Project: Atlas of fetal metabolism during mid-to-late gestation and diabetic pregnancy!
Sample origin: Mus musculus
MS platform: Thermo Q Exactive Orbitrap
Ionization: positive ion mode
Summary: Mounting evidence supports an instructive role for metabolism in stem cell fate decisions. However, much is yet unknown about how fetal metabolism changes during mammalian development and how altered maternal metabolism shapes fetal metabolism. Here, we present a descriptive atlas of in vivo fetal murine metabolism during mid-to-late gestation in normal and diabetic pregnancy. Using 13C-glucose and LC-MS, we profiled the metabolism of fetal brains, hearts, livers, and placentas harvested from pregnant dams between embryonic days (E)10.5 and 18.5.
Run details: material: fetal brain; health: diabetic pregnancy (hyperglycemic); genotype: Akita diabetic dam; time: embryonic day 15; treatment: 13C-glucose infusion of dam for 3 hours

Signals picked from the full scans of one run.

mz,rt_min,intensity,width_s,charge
310.175,5.07,3.1e4,24,-
404.983,5.07,2.8e4,37,-
236.112,5.07,2.8e4,37,-
74.060,5.07,2.4e4,65,-
184.071,5.07,2.1e4,24,-
141.113,5.07,2.0e4,46,-
205.082,5.13,1.8e5,28,-
144.080,5.13,1.5e5,24,-
205.086,5.13,7.2e4,28,-
170.060,5.13,6.9e4,24,-
182.048,5.13,6.1e4,24,-
139.049,5.13,5.1e4,27,-
206.094,5.13,5.1e4,21,-
278.612,5.13,5.0e4,31,-
409.170,5.13,3.8e4,21,-
354.131,5.13,3.2e4,21,-
206.066,5.13,2.3e4,43,-
227.069,5.13,2.2e4,44,-
436.117,5.13,2.1e4,24,-
186.123,5.13,1.8e4,40,-
151.096,5.13,1.7e4,21,-
146.081,5.17,1.2e5,24,-
445.059,5.17,1.1e5,28,-
258.107,5.17,7.8e4,21,-
261.084,5.17,7.1e4,21,-
245.015,5.17,6.9e4,34,-
205.018,5.17,6.0e4,24,-
428.079,5.17,5.7e4,12,-
119.092,5.17,4.1e4,12,-
509.114,5.17,3.5e4,15,-
308.144,5.17,2.7e4,18,-
188.138,5.17,2.6e4,12,-
194.138,5.17,2.4e4,62,-
634.164,5.17,2.3e4,18,-
188.042,5.17,2.3e4,24,-
365.205,5.17,2.3e4,37,-
154.990,5.17,2.2e4,24,-
150.112,5.17,1.8e4,37,-
290.268,5.17,1.7e4,37,-
261.143,5.22,1.5e5,31,-
239.007,5.22,1.2e5,24,-
279.028,5.22,1.1e5,21,-
645.104,5.22,9.9e4,18,1
147.076,5.22,8.3e4,31,-
205.065,5.22,7.8e4,28,-
327.007,5.22,7.2e4,46,-
295.128,5.22,6.8e4,24,-
201.021,5.22,6.7e4,21,-
431.063,5.22,6.3e4,18,-
301.010,5.22,6.3e4,31,-
483.117,5.22,6.0e4,18,-
119.070,5.22,5.7e4,24,-
201.129,5.22,5.3e4,9,-
409.081,5.22,4.9e4,12,-
199.063,5.22,4.9e4,24,-
191.054,5.22,4.0e4,24,-
406.180,5.22,3.5e4,40,-
244.117,5.22,3.5e4,34,-
201.086,5.22,3.5e4,40,-
527.051,5.22,3.4e4,18,-
101.060,5.22,3.4e4,18,-
167.089,5.22,3.2e4,27,-
336.086,5.22,3.1e4,15,-
146.027,5.22,3.1e4,31,-
512.097,5.22,2.7e4,24,-
653.088,5.22,2.7e4,15,-
450.094,5.22,2.6e4,28,-
196.080,5.22,2.6e4,53,-
380.190,5.22,2.6e4,46,-
191.110,5.22,2.4e4,49,-
235.092,5.22,2.4e4,12,-
408.087,5.22,2.3e4,15,-
178.086,5.22,2.0e4,21,-
467.041,5.22,2.0e4,28,-
213.122,5.27,2.4e5,87,-
245.160,5.27,2.0e5,28,1
214.098,5.27,1.7e5,53,-
371.156,5.27,1.4e5,18,-
212.105,5.27,1.3e5,53,-
164.091,5.27,1.1e5,74,-
256.164,5.27,1.0e5,43,-
213.094,5.27,1.0e5,53,-
215.093,5.27,7.0e4,47,-
232.094,5.27,6.8e4,15,-
266.122,5.27,6.4e4,28,-
138.071,5.27,6.3e4,24,-
197.058,5.27,5.9e4,21,-
501.054,5.27,5.7e4,18,-
322.051,5.27,5.7e4,18,-
212.136,5.27,4.8e4,28,-
412.138,5.27,4.8e4,18,-
394.091,5.27,4.5e4,12,-
623.121,5.27,4.2e4,15,-
195.087,5.27,4.1e4,81,-
512.172,5.27,4.0e4,15,-
244.075,5.27,3.8e4,18,-
509.041,5.27,3.6e4,18,-
212.108,5.27,3.5e4,37,-
656.145,5.27,3.4e4,21,-
287.014,5.27,3.4e4,18,-
439.051,5.27,3.3e4,12,-
382.091,5.27,3.2e4,15,-
232.117,5.27,3.2e4,31,-
342.201,5.27,3.1e4,37,-
176.037,5.27,3.1e4,24,-
165.031,5.27,3.0e4,15,-
82.989,5.27,2.8e4,12,-
538.094,5.27,2.8e4,31,-
631.107,5.27,2.5e4,15,-
192.086,5.27,2.3e4,37,-
667.084,5.27,2.3e4,18,-
190.049,5.27,2.1e4,40,-
461.034,5.27,1.9e4,18,-
198.123,5.27,1.6e4,34,-
212.013,5.33,1.4e5,18,-
204.086,5.33,9.9e4,37,-
200.976,5.33,6.6e4,18,-
138.011,5.33,6.2e4,24,-
217.154,5.33,6.1e4,28,-
212.124,5.33,5.9e4,21,-
466.118,5.33,5.6e4,19,-
111.055,5.33,5.0e4,245,-
203.102,5.33,4.0e4,50,-
164.066,5.33,3.8e4,43,-
243.991,5.33,3.7e4,22,-
448.181,5.33,3.7e4,18,-
197.053,5.33,2.6e4,25,-
246.133,5.33,2.6e4,43,-
235.117,5.33,2.5e4,47,-
249.107,5.33,2.4e4,22,-
104.043,5.33,2.1e4,34,-
761.585,5.33,2.0e4,40,-
100.112,5.33,1.8e4,46,-
230.113,5.33,1.7e4,19,-
325.159,5.33,1.5e4,16,-
224.112,5.38,1.7e5,31,-
216.097,5.38,1.6e5,25,-
212.111,5.38,8.7e4,31,-
158.044,5.38,7.5e4,22,-
396.107,5.38,7.2e4,16,-
359.183,5.38,6.9e4,22,-
245.089,5.38,4.4e4,25,-
244.051,5.38,4.0e4,19,-
238.074,5.38,4.0e4,22,-
284.142,5.38,3.6e4,19,-
212.076,5.38,3.5e4,34,-
250.128,5.38,2.7e4,28,-
278.133,5.38,2.5e4,15,-
260.069,5.38,2.4e4,19,-
134.100,5.38,2.0e4,19,-
301.149,5.38,1.9e4,28,-
74.024,5.38,1.9e4,52,-
223.074,5.38,1.6e4,12,-
348.066,5.38,1.5e4,22,-
212.086,5.43,1.7e5,25,-
212.062,5.43,1.7e5,34,-
212.084,5.43,1.6e5,44,-
212.177,5.43,1.5e5,25,-
356.216,5.43,1.4e5,22,1
278.122,5.43,1.1e5,22,1
292.149,5.43,6.2e4,19,-
130.100,5.43,6.0e4,15,-
422.103,5.43,5.1e4,15,-
312.164,5.43,4.8e4,18,-
188.128,5.43,4.7e4,38,-
212.071,5.43,3.0e4,25,-
177.086,5.43,3.0e4,22,-
391.180,5.43,2.7e4,15,-
238.127,5.43,2.7e4,31,-
456.102,5.43,2.5e4,31,-
435.207,5.43,2.5e4,15,-
429.243,5.43,2.2e4,31,-
247.128,5.43,2.1e4,25,-
347.155,5.43,1.8e4,15,-
212.011,5.48,1.2e5,12,-
131.083,5.48,9.4e4,12,-
217.067,5.48,7.3e4,28,-
127.050,5.48,6.0e4,25,-
166.107,5.48,4.7e4,25,-
334.175,5.48,4.5e4,18,-
339.175,5.48,4.0e4,22,-
212.051,5.48,3.7e4,50,-
244.135,5.48,3.3e4,22,-
398.165,5.48,3.0e4,12,-
152.037,5.48,2.8e4,25,-
272.088,5.48,2.6e4,15,-
104.082,5.48,2.5e4,34,-
408.107,5.48,2.2e4,12,-
434.104,5.48,1.8e4,12,-
215.102,5.48,1.7e4,31,-
119.124,5.48,1.6e4,15,-
113.047,5.48,1.5e4,12,-
378.131,5.53,1.7e5,22,1
212.130,5.53,1.5e5,15,-
304.149,5.53,8.9e4,22,-
118.069,5.53,7.9e4,18,-
244.110,5.53,6.4e4,25,-
351.174,5.53,5.8e4,22,-
196.096,5.53,3.9e4,25,-
500.294,5.53,2.8e4,18,-
319.112,5.53,2.8e4,19,-
164.073,5.53,2.7e4,25,-
172.036,5.53,2.3e4,15,-
353.190,5.53,2.3e4,12,-
284.088,5.53,2.1e4,15,-
189.148,5.53,1.3e4,16,-
266.074,5.58,2.0e5,28,1
130.047,5.58,1.9e5,25,1
130.080,5.58,1.7e5,12,-
130.090,5.58,1.7e5,15,-
212.127,5.58,1.6e5,53,-
194.102,5.58,1.1e5,32,-
300.190,5.58,1.1e5,22,-
73.085,5.58,5.6e4,18,-
245.076,5.58,5.1e4,25,-
155.010,5.58,4.9e4,25,-
130.065,5.58,4.8e4,25,-
395.140,5.58,4.0e4,16,-
269.134,5.58,3.5e4,12,-
400.113,5.58,3.3e4,19,-
200.121,5.58,2.4e4,22,-
233.149,5.58,2.0e4,12,-
357.200,5.58,1.9e4,19,-
72.088,5.58,1.5e4,12,-
147.101,5.58,1.4e4,22,-
267.058,5.64,2.2e5,28,1
118.119,5.64,1.6e5,25,-
281.134,5.64,1.6e5,22,-
368.216,5.64,1.1e5,25,1
259.164,5.64,9.9e4,19,-
364.170,5.64,4.9e4,13,-
170.033,5.64,3.7e4,16,-
478.145,5.64,3.5e4,22,-
112.076,5.64,2.9e4,12,-
188.091,5.64,2.7e4,43,-
352.169,5.64,2.7e4,12,-
477.160,5.64,2.4e4,15,-
323.162,5.64,2.4e4,19,-
283.031,5.64,2.2e4,19,-
70.065,5.69,2.1e5,13,-
130.066,5.69,7.5e4,13,-
212.103,5.69,7.1e4,59,-
130.097,5.69,6.9e4,13,-
244.128,5.69,6.3e4,41,-
216.122,5.69,5.1e4,31,-
171.089,5.69,4.9e4,28,-
235.091,5.69,4.1e4,19,-
174.050,5.69,3.9e4,16,-
413.176,5.69,3.5e4,19,-
130.074,5.69,3.5e4,19,-
410.224,5.69,3.5e4,13,-
384.178,5.69,1.9e4,19,-
359.155,5.74,1.4e5,16,-
166.072,5.74,1.3e5,32,-
152.068,5.74,1.1e5,25,-
262.138,5.74,7.4e4,16,-
174.038,5.74,6.7e4,22,-
192.122,5.74,2.5e4,16,-
130.083,5.80,2.3e5,25,-
267.119,5.80,1.1e5,19,-
786.161,5.80,6.6e4,22,-
224.058,5.80,4.9e4,29,-
381.178,5.80,4.5e4,22,-
316.114,5.80,4.4e4,19,-
350.154,5.80,4.3e4,22,-
337.159,5.80,3.7e4,16,-
250.050,5.85,1.9e5,53,-
420.317,5.85,5.8e4,153,-
136.021,5.85,5.4e4,172,-
257.073,5.85,4.3e4,28,-
230.133,5.85,3.6e4,19,-
215.138,5.85,3.2e4,62,-
240.108,5.85,2.6e4,22,-
354.201,5.90,1.7e5,31,1
309.147,5.90,1.2e5,31,-
219.133,5.90,9.4e4,41,-
253.115,5.90,8.4e4,25,-
154.026,5.90,7.9e4,25,-
211.105,5.90,6.4e4,16,-
409.123,5.90,6.1e4,22,-
228.053,5.90,4.6e4,25,-
254.069,5.90,4.5e4,13,-
193.133,5.90,2.5e4,44,-
387.141,5.95,2.1e5,19,-
117.087,5.95,2.1e5,22,-
160.096,5.95,1.8e5,38,-
152.047,5.95,1.3e5,185,-
147.044,5.95,1.2e5,22,-
498.279,5.95,1.0e5,22,-
157.097,5.95,9.9e4,44,-
254.123,5.95,8.3e4,28,-
226.044,5.95,7.8e4,28,-
204.063,5.95,6.4e4,25,-
279.100,5.95,6.1e4,41,-
176.091,5.95,5.3e4,72,-
294.061,5.95,4.8e4,25,-
217.118,5.95,4.2e4,25,-
166.058,5.95,3.8e4,12,-
225.115,5.95,2.2e4,26,-
232.131,6.01,1.6e5,19,-
119.078,6.01,1.5e5,19,-
119.049,6.01,9.0e4,22,-
313.151,6.01,5.3e4,19,-
182.145,6.01,3.9e4,16,-
71.073,6.01,2.9e4,22,-
158.092,6.06,1.6e5,22,-
286.175,6.06,1.4e5,34,-
229.154,6.06,1.3e5,34,-
297.144,6.06,8.5e4,19,-
371.111,6.06,8.3e4,22,-
123.044,6.06,6.9e4,25,-
152.070,6.06,5.7e4,25,-
174.148,6.06,5.2e4,28,-
369.212,6.11,7.8e4,25,-
284.098,6.11,5.8e4,25,-
160.185,6.16,2.0e5,28,-
188.035,6.16,1.4e5,18,-
130.159,6.16,8.5e4,21,-
116.097,6.22,1.2e5,22,-
160.144,6.22,5.4e4,22,-
102.092,6.22,4.5e4,50,-
393.167,6.22,4.1e4,37,-
162.123,6.27,2.3e5,25,-
203.138,6.27,2.0e5,28,-
160.124,6.27,1.1e5,19,-
160.160,6.27,8.4e4,18,-
407.109,6.27,8.3e4,25,-
364.116,6.27,7.3e4,18,-
247.128,6.27,6.5e4,21,-
167.154,6.27,4.3e4,18,-
154.044,6.27,4.3e4,179,-
165.113,6.27,3.7e4,34,-
97.992,6.27,2.9e4,53,-
208.045,6.27,2.9e4,34,-
161.130,6.32,1.8e5,22,-
123.040,6.32,6.7e4,88,-
362.119,6.32,6.2e4,18,-
178.107,6.32,5.8e4,22,-
122.083,6.32,4.5e4,15,-
276.143,6.32,3.9e4,22,-
269.038,6.37,1.8e5,19,-
162.125,6.37,1.7e5,25,-
183.043,6.37,1.0e5,28,-
162.081,6.37,1.0e5,25,-
144.101,6.37,7.0e4,28,-
230.042,6.37,5.2e4,19,-
279.118,6.37,4.9e4,19,-
176.104,6.37,4.6e4,12,-
213.015,6.37,4.4e4,19,-
91.286,6.37,3.4e4,44,-
262.128,6.42,9.3e4,16,-
193.094,6.42,6.2e4,85,-
160.162,6.42,6.2e4,15,-
160.148,6.42,5.5e4,22,-
160.120,6.42,4.1e4,13,-
234.133,6.42,3.7e4,44,-
149.117,6.47,1.9e5,185,-
212.177,6.47,1.1e5,22,-
160.153,6.47,1.0e5,16,-
342.201,6.47,8.7e4,19,-
254.068,6.47,5.6e4,22,-
413.096,6.47,5.4e4,19,-
150.076,6.47,5.2e4,41,-
209.072,6.47,4.5e4,13,-
276.195,6.47,4.4e4,93,-
163.132,6.47,4.2e4,57,-
236.149,6.47,3.7e4,16,-
145.049,6.47,3.3e4,25,-
218.102,6.47,3.1e4,22,-
344.087,6.52,2.1e5,22,1
259.092,6.52,1.8e5,19,-
198.097,6.52,1.5e5,25,-
330.128,6.52,6.8e4,16,-
139.017,6.52,6.4e4,138,-
70.064,6.52,5.4e4,50,-
204.086,6.52,5.3e4,32,-
164.066,6.52,5.0e4,47,-
168.076,6.52,4.6e4,19,-
219.026,6.52,4.2e4,25,-
104.042,6.52,4.2e4,35,-
212.073,6.52,4.2e4,22,-
533.193,6.52,3.8e4,16,-
212.050,6.52,3.6e4,25,-
172.096,6.52,3.5e4,19,-
246.133,6.52,3.2e4,29,-
235.117,6.52,3.0e4,35,-
129.066,6.52,2.5e4,29,-
237.195,6.52,2.4e4,29,-
189.113,6.52,2.2e4,32,-
191.110,6.52,2.1e4,29,-
202.071,6.58,1.9e5,25,1
192.050,6.58,1.5e5,44,-
332.074,6.58,1.0e5,19,-
225.071,6.58,9.5e4,34,-
256.164,6.58,9.1e4,50,-
248.112,6.58,8.1e4,32,-
252.143,6.58,6.2e4,47,-
240.141,6.58,5.5e4,41,-
264.107,6.58,5.2e4,25,-
190.082,6.58,4.0e4,19,-
